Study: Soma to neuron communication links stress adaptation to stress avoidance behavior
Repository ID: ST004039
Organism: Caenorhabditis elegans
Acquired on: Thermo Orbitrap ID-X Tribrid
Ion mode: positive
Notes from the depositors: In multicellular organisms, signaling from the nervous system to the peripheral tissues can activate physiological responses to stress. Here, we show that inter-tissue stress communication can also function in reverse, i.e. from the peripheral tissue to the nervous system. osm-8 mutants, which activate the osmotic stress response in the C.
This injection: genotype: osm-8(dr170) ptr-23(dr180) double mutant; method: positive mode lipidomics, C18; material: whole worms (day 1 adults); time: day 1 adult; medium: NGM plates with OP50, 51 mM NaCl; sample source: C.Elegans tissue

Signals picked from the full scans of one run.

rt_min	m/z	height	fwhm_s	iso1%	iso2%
5.19	776.5431	6.2e5	15	46	-
5.19	757.4265	3.1e5	9	52	-
5.19	1234.3065	1.9e5	18	169	-
5.19	617.6568	1.7e5	26	101	-
5.19	786.4780	1.5e5	6	-	-
5.21	355.2841	7.3e5	9	27	-
5.21	766.8242	6.1e5	8	136	-
5.21	1149.7333	5.0e5	8	155	-
5.21	575.6210	3.3e5	8	-	-
5.21	823.2067	3.3e5	15	142	-
5.21	575.8717	3.2e5	8	42	-
5.21	868.5690	2.9e5	23	51	-
5.21	400.3418	2.9e5	9	-	-
5.21	575.3702	2.5e5	9	54	-
5.21	789.5464	2.4e5	29	-	-
5.21	617.9076	2.3e5	18	45	-
5.21	318.2273	1.7e5	192	-	-
5.24	844.5479	5.0e5	49	-	-
5.24	512.3942	3.4e5	8	-	-
5.24	377.2658	3.0e5	8	-	-
5.26	797.5516	2.5e5	43	-	-
5.26	747.5875	1.5e5	8	-	-
5.26	455.2787	1.5e5	6	-	-
5.26	390.2847	1.4e5	166	-	-
5.26	746.4963	1.3e5	21	-	-
5.29	772.4903	3.2e5	9	49	-
5.29	758.5326	2.4e5	9	45	-
5.31	864.5726	2.9e5	32	56	-
5.31	368.4248	2.5e5	12	-	-
5.31	748.4905	2.4e5	12	48	-
5.31	363.2206	1.7e5	172	-	-
5.34	412.3782	1.1e6	6	25	-
5.36	359.3154	1.5e5	6	-	-
5.36	314.1960	1.5e5	146	-	-
5.36	766.5013	1.4e5	8	-	-
5.39	546.0173	1.4e5	8	-	-
5.41	1150.7367	5.1e5	9	-	-
5.41	782.5327	3.3e5	23	51	-
5.44	279.1589	1.4e6	64	19	-
5.44	478.3887	9.0e5	50	31	-
5.44	710.4425	5.2e5	8	116	-
5.44	794.5326	3.1e5	17	52	-
5.44	464.3730	2.4e5	44	34	-
5.44	450.3574	1.7e5	58	-	-
5.44	261.1484	1.6e5	58	-	-
5.47	357.2997	1.6e6	8	25	-
5.47	379.2816	7.4e5	9	18	-
5.47	1065.1598	6.8e5	8	126	-
5.47	402.3575	4.6e5	9	35	-
5.47	588.4466	3.3e5	9	-	-
5.47	492.4044	2.5e5	47	-	-
5.47	593.4019	1.8e5	8	-	-
5.47	533.3337	1.7e5	11	-	-
5.47	429.2397	1.7e5	29	-	-
5.47	830.5901	1.6e5	12	-	-
5.47	616.4776	1.4e5	8	-	-
5.49	798.5062	1.5e6	9	46	12
5.49	796.5482	4.4e5	44	-	-
5.49	846.5854	2.4e5	17	59	-
5.52	786.5062	4.2e5	9	47	-
5.54	756.5025	2.3e5	8	-	-
5.54	366.2484	1.5e5	152	-	-
5.54	372.2743	1.4e5	158	-	-
5.59	290.1960	2.4e5	161	-	-
5.62	393.2974	8.8e5	9	26	-
5.62	259.1902	6.3e5	9	-	-
5.62	642.4643	3.9e5	8	-	-
5.62	388.3420	3.6e5	9	-	-
5.62	458.4202	3.1e5	9	-	-
5.62	912.5592	2.1e5	6	-	-
5.64	836.5428	6.7e5	12	43	-
5.64	798.5279	5.8e5	12	49	-
5.64	818.5240	3.7e5	11	100	-
5.64	786.5640	3.4e5	14	47	-
5.64	702.2131	3.1e5	9	53	35
5.64	370.3314	2.0e5	8	-	-
5.64	414.3576	1.7e5	12	-	-
5.67	408.2589	4.9e5	164	20	-
5.67	770.4967	2.1e5	6	-	-
5.67	767.5601	1.9e5	6	-	-
5.67	386.2535	1.9e5	158	-	-
5.67	736.4908	1.8e5	12	53	-
5.67	850.5403	1.8e5	8	-	-
5.69	733.9492	4.5e5	9	93	-
5.69	1466.8904	2.9e5	8	63	55
5.69	490.3007	1.8e5	140	-	-
5.72	784.5484	7.3e5	11	48	-
5.72	294.1909	2.0e5	169	-	-
5.72	304.2116	1.5e5	164	-	-
5.72	752.4857	1.4e5	8	-	-
5.74	524.3707	4.4e5	8	-	-
5.74	796.5117	2.8e5	9	44	-
5.74	415.3567	2.0e5	8	-	-
5.74	796.4888	1.7e5	11	56	-
5.74	460.4145	1.3e5	6	-	-
5.77	840.5744	9.8e5	14	55	16
5.77	780.5170	4.3e5	9	34	-
5.79	679.5614	4.8e5	8	-	-
5.79	338.3416	4.3e5	11	24	-
5.79	778.5013	2.3e5	9	50	-
5.79	819.5360	1.9e5	8	-	-
5.79	584.4517	1.5e5	6	-	-
5.82	826.5589	6.4e5	11	51	-
5.82	808.5480	4.9e5	12	62	-
5.82	536.4095	4.6e5	8	-	-
5.82	330.1910	2.1e5	322	-	-
5.85	473.3176	1.1e6	8	27	-
5.85	518.3758	7.6e5	6	34	-
5.85	560.4224	6.4e5	8	36	-
5.85	420.2589	5.0e5	163	-	-
5.85	531.3711	2.8e5	6	-	-
5.85	344.2066	2.4e5	315	-	-
5.85	870.5482	2.3e5	9	47	-
5.85	490.3456	2.1e5	6	-	-
5.85	450.3058	1.9e5	129	-	-
5.85	760.5119	1.9e5	12	-	-
5.85	495.3002	1.4e5	6	-	-
5.85	426.2695	1.4e5	137	-	-
5.87	816.4804	3.7e5	6	-	-
5.87	426.4303	3.7e5	6	-	-
5.87	464.2850	3.4e5	160	-	-
5.87	824.5215	3.3e5	9	62	-
5.87	348.2379	2.9e5	164	-	-
5.87	574.4386	2.1e5	6	-	-
5.87	762.5059	2.1e5	12	56	-
5.87	406.2796	2.0e5	160	-	-
5.87	772.5480	1.8e5	15	49	-
5.90	804.5749	4.6e5	18	40	-
5.90	724.4907	4.5e5	11	42	-
5.90	790.5588	3.1e5	12	55	-
5.90	917.5989	1.5e5	23	138	-
5.92	430.4251	2.7e5	8	-	-
5.92	407.3492	1.6e5	6	-	-
5.95	861.8860	3.2e5	9	-	-
5.95	1292.3258	3.1e5	11	-	-
5.95	646.4156	2.9e5	8	50	-
5.95	846.5637	2.7e5	40	57	-
5.95	484.4357	1.4e5	11	-	-
5.97	861.5514	5.1e5	9	74	-
5.97	767.5598	4.1e5	6	-	-
5.97	834.5041	3.0e5	8	53	-
5.97	862.2206	2.1e5	8	182	-
5.97	863.5612	2.1e5	11	-	-
5.97	674.5345	2.0e5	6	-	-
5.97	646.6665	2.0e5	9	-	-
5.97	489.3128	2.0e5	6	-	-
5.97	488.3214	1.6e5	157	-	-
6.00	772.4908	1.5e6	6	46	-
6.00	364.2328	5.4e5	161	-	-
6.00	800.5760	3.2e5	17	-	-
6.00	777.4462	2.2e5	6	-	-
6.00	520.3111	1.6e5	166	-	-
6.02	406.2433	5.9e5	173	-	-
6.02	828.5747	5.2e5	21	50	-
6.02	804.4687	2.7e5	8	41	89
6.02	788.5801	2.1e5	9	-	-
6.02	926.5752	2.0e5	6	-	-
6.05	410.3991	7.3e5	6	29	-
6.05	427.2513	1.7e5	8	-	-
6.07	476.3294	6.0e5	8	29	-
6.07	784.5482	5.8e5	17	49	-
6.07	712.4909	4.6e5	9	40	-
6.07	858.5746	4.5e5	8	41	-
6.07	504.3610	4.4e5	6	37	-
6.07	459.3023	4.0e5	8	-	-
6.07	546.4074	3.2e5	6	29	-
6.07	800.4730	1.9e5	9	-	-
6.07	517.3556	1.7e5	8	-	-
6.07	800.4824	1.6e5	8	-	-
6.10	784.5132	2.0e5	12	62	-
6.10	717.5774	1.7e5	6	-	-
6.12	824.5430	7.4e5	9	50	-
6.12	444.2952	1.5e5	164	-	-
6.15	798.5638	9.6e5	11	51	-
6.15	766.5014	2.1e5	12	-	-
6.18	760.5482	2.8e5	12	40	-
6.20	861.2169	3.3e5	14	135	-
6.20	1291.3226	3.2e5	8	151	-
6.20	378.2483	2.2e5	192	-	-
6.20	646.1647	1.9e5	8	-	-
6.20	424.2539	1.8e5	146	-	-
6.20	662.4751	1.8e5	8	-	-
6.23	822.5638	8.5e5	14	51	-
6.23	818.5902	5.3e5	17	-	-
6.23	360.2016	2.5e5	319	-	-
6.23	506.3319	2.0e5	161	-	-
6.23	311.1461	1.7e5	23	-	-
6.23	504.3163	1.7e5	170	-	-
6.23	756.5164	1.5e5	6	-	-
6.23	421.2624	1.4e5	141	-	-
6.23	433.2541	1.4e5	18	-	-
6.25	1206.7485	5.3e5	8	132	-
6.25	804.8349	4.1e5	8	109	-
6.25	436.2538	3.7e5	163	-	-
6.25	774.5273	3.0e5	9	43	-
6.25	295.1149	2.8e5	11	-	-
6.25	446.2745	2.5e5	265	-	-
6.25	353.1568	2.1e5	11	-	-
6.25	454.2644	2.1e5	53	-	-
6.25	357.1518	2.0e5	12	-	-
